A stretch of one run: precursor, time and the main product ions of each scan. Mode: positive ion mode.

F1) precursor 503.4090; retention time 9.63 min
503.411  100 | 501.331  13 | 337.988  10 | 432.981  10 | 275.148  9 | 500.264  9 | 195.973  8 | 388.831  8 | 101.070  7 | 411.248  7 |
187.145  7 | 233.018  7 | 308.878  7 | 385.161  7 | 401.236  7 | 437.052  7 | 401.202  6 | 305.078  6

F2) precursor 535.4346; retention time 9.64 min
535.435  100 | 532.434  40 | 533.352  18 | 532.521  16 | 282.285  14 | 223.099  13 | 263.218  11 | 277.133  11 | 195.087  10 | 506.232  10 |
302.836  9 | 395.148  9 | 533.483  9 | 366.923  8 | 367.115  8 | 492.199  8 | 85.097  8 | 165.116  8

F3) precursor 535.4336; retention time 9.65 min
535.434  100 | 532.480  17 | 282.278  13 | 533.360  11 | 520.512  10 | 532.434  8 | 533.328  8 | 532.343  6 | 125.132  5 | 111.067  5 |
521.497  5 | 161.121  5 | 281.284  5 | 264.271  5 | 493.008  5 | 533.856  5 | 123.081  5 | 504.774  4

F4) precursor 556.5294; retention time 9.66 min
538.519  100 | 556.534  89 | 266.278  35 | 538.460  25 | 284.293  24 | 539.521  23 | 325.216  18 | 554.377  15 | 554.441  14 | 285.308  12 |
553.630  12 | 553.352  12 | 415.361  10 | 123.115  9 | 229.859  9 | 238.177  9 | 377.186  8 | 231.090  8

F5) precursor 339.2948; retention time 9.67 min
337.103  100 | 339.290  13 | 254.111  12 | 320.215  9 | 337.007  9 | 337.164  9 | 210.119  8 | 83.086  8 | 169.001  8 | 139.015  7 |
121.099  7 | 93.069  7 | 135.004  7 | 337.062  7 | 190.903  6 | 220.965  6 | 223.026  6 | 269.996  6

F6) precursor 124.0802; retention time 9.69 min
83.061  100 | 116.968  14 | 107.073  13

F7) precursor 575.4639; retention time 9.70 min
575.463  100 | 347.261  24 | 573.443  18 | 573.511  12 | 573.367  10 | 263.232  9 | 239.201  7 | 573.305  6 | 111.089  6 | 161.126  5 |
197.115  5 | 436.184  5 | 123.115  5 | 347.170  5 | 558.505  5 | 119.086  4 | 348.256  4 | 366.142  4

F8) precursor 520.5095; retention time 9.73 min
264.269  100 | 520.513  65 | 265.273  29 | 502.507  13 | 282.279  13 | 264.237  9 | 252.271  8 | 283.288  6 | 248.249  4 | 503.503  4 |
236.238  4 | 253.260  3

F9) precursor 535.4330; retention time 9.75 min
264.269  100 | 520.509  45 | 282.279  15 | 265.272  13 | 252.269  11 | 521.512  8 | 502.498  6 | 535.435  5

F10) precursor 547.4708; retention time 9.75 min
547.474  100 | 298.346  53 | 544.510  44 | 545.357  31 | 299.347  27 | 545.401  18 | 97.063  15 | 136.865  14 | 545.513  14 | 251.133  13 |
542.287  13 | 264.263  12 | 211.207  11 | 282.267  11 | 303.087  11 | 83.085  10 | 149.136  10 | 259.247  10

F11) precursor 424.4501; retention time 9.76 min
424.450  100 | 422.388  9 | 422.430  9 | 392.415  6 | 256.267  6 | 313.319  5 | 99.079  5 | 221.115  5 | 313.199  5 | 422.341  5 |
367.289  4 | 228.229  4 | 79.053  4 | 123.042  4 | 277.178  4 | 296.311  3 | 364.243  3 | 331.196  3

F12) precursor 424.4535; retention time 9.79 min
424.450  100 | 200.201  8 | 422.225  6 | 172.172  5 | 422.430  5 | 181.084  3 | 281.141  3 | 90.965  3 | 341.210  3 | 378.327  3 |
188.969  3 | 195.123  3 | 256.061  3 | 221.188  3 | 321.172  3 | 223.106  3 | 195.094  3 | 293.122  3

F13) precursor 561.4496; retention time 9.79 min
264.267  100 | 546.522  38 | 265.271  19 | 559.516  14 | 282.281  13 | 252.267  12 | 547.522  10 | 559.373  10 | 283.277  5 | 559.444  5 |
558.472  5 | 250.241  4 | 217.087  4 | 528.505  3 | 559.867  3

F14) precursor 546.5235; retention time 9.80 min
298.348  100 | 546.518  82 | 264.267  80 | 262.251  18 | 334.286  15 | 378.030  15 | 301.185  14 | 543.855  14 | 258.270  13 | 267.231  13 |
544.454  13 | 282.282  12 | 133.974  11 | 153.129  11 | 227.998  11 | 252.272  11 | 543.417  11 | 394.315  11

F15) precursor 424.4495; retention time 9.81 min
424.445  100 | 422.435  54 | 172.167  22 | 422.235  14 | 85.029  10 | 284.287  10 | 170.157  8 | 105.073  7 | 255.239  7 | 97.099  6 |
257.266  6 | 324.362  6 | 90.975  6 | 219.089  6 | 140.066  5 | 353.200  5 | 123.044  5 | 193.126  5

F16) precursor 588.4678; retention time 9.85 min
588.472  100 | 586.482  22 | 572.547  11 | 585.460  10 | 361.281  10 | 337.273  9 | 221.166  8 | 325.137  8 | 410.168  8 | 586.360  8 |
309.263  7 | 193.173  7 | 305.250  7 | 574.999  7 | 135.118  6 | 574.540  6 | 253.830  6 | 264.274  6

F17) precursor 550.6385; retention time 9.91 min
298.344  100 | 299.354  28 | 135.075  25 | 299.317  23 | 504.008  23 | 360.862  20 | 224.095  19 | 282.252  18 | 547.317  17 | 209.135  16 |
548.495  16 | 507.313  15 | 543.190  15 | 318.303  14 | 282.282  14 | 547.485  14 | 200.072  13 | 322.081  13

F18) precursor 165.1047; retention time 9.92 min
124.086  100 | 148.087  18 | 123.054  6 | 84.044  5 | 96.054  5 | 125.090  5 | 147.095  4

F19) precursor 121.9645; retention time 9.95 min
121.964  100 | 107.059  9

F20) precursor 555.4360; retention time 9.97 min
555.434  100 | 552.635  48 | 553.342  30 | 327.230  25 | 273.178  18 | 278.285  14 | 551.636  11 | 274.190  9 | 553.628  9 | 511.377  8 |
284.133  7 | 208.039  7 | 327.201  7 | 173.137  6 | 313.193  6 | 552.457  6 | 139.074  6 | 273.107  6

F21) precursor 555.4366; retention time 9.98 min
555.437  100 | 327.230  56 | 273.178  37 | 552.630  34 | 553.342  14 | 328.232  14 | 551.636  10 | 299.357  8 | 278.297  7 | 181.068  6 |
553.857  6 | 274.189  6 | 113.097  5 | 486.249  4 | 279.283  4 | 553.591  4 | 553.055  4 | 190.023  3

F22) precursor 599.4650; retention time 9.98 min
599.465  100 | 101.050  14 | 556.450  14 | 158.962  13 | 226.955  13 | 268.308  12 | 311.295  12 | 253.212  11 | 362.918  11 | 137.091  10 |
317.204  10 | 597.896  10 | 327.204  9 | 481.233  9 | 233.080  9 | 273.180  9 | 537.778  9 | 597.824  9

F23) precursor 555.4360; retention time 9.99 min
555.437  100 | 327.227  41 | 273.178  23 | 328.230  8 | 552.629  7 | 553.352  4 | 551.634  3 | 553.842  3 | 553.632  3 | 379.159  2 |
302.216  2 | 124.090  2 | 353.164  2 | 197.078  2 | 264.266  2 | 329.228  2 | 235.133  2 | 363.136  2

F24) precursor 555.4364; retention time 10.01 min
555.436  100 | 327.227  49 | 273.179  28 | 552.635  12 | 328.223  9 | 274.185  5 | 553.344  5 | 328.190  3 | 553.495  3 | 552.575  3 |
299.189  3 | 501.451  3 | 553.288  3 | 265.128  3 | 470.813  3 | 197.086  3 | 266.265  2 | 488.436  2

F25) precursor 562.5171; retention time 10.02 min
562.516  100 | 559.467  20 | 560.473  16 | 559.519  7 | 559.367  6 | 263.232  3 | 560.371  3 | 341.882  1 | 515.323  1 | 547.532  1 |
158.973  1 | 203.180  1 | 226.186  1 | 83.085  1 | 126.133  1 | 149.138  1 | 245.220  1 | 239.146  1

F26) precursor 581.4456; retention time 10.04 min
581.452  100 | 578.671  43 | 299.200  31 | 111.114  28 | 208.208  24 | 579.654  23 | 94.066  21 | 263.234  21 | 303.226  18 | 223.101  17 |
265.258  16 | 280.256  15 | 579.315  15 | 82.936  15 | 90.979  14 | 328.222  14 | 579.544  14 | 304.127  13

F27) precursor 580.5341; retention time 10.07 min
263.245  100 | 578.662  94 | 264.235  56 | 245.228  54 | 559.375  49 | 303.225  46 | 207.168  41 | 327.230  41 | 299.124  40 | 244.214  37 |
155.102  36 | 185.140  33 | 83.086  32 | 111.114  32 | 107.083  31 | 125.021  31 | 139.037  31 | 515.367  31

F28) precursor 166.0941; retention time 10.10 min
166.098  100 | 124.086  92 | 148.084  9 | 125.072  5 | 123.091  4 | 122.070  4 | 121.063  3

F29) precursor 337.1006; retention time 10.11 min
337.105  100 | 237.223  4 | 335.177  4 | 199.026  3 | 335.156  3 | 90.978  3 | 266.895  3 | 223.091  2 | 271.110  2 | 299.122  2 |
182.126  2 | 219.093  2

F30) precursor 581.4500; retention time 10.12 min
581.444  100 | 301.210  60 | 578.661  32 | 325.211  30 | 302.216  25 | 578.598  17 | 111.116  17 | 205.091  16 | 579.429  16 | 265.259  15 |
492.117  15 | 282.274  14 | 578.497  14 | 579.264  14 | 450.222  14 | 137.130  13 | 281.246  12 | 129.093  12

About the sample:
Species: Homo sapiens
Instrument: impact
Preparation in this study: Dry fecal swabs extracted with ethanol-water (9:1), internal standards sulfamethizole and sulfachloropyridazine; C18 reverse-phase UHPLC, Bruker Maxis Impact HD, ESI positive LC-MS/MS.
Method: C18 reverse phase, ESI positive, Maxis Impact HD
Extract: ethanol-water (9:1)
Time: day 2
Clinical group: healthy
Material: feces
Dataset: Malawi Legume Study
Repository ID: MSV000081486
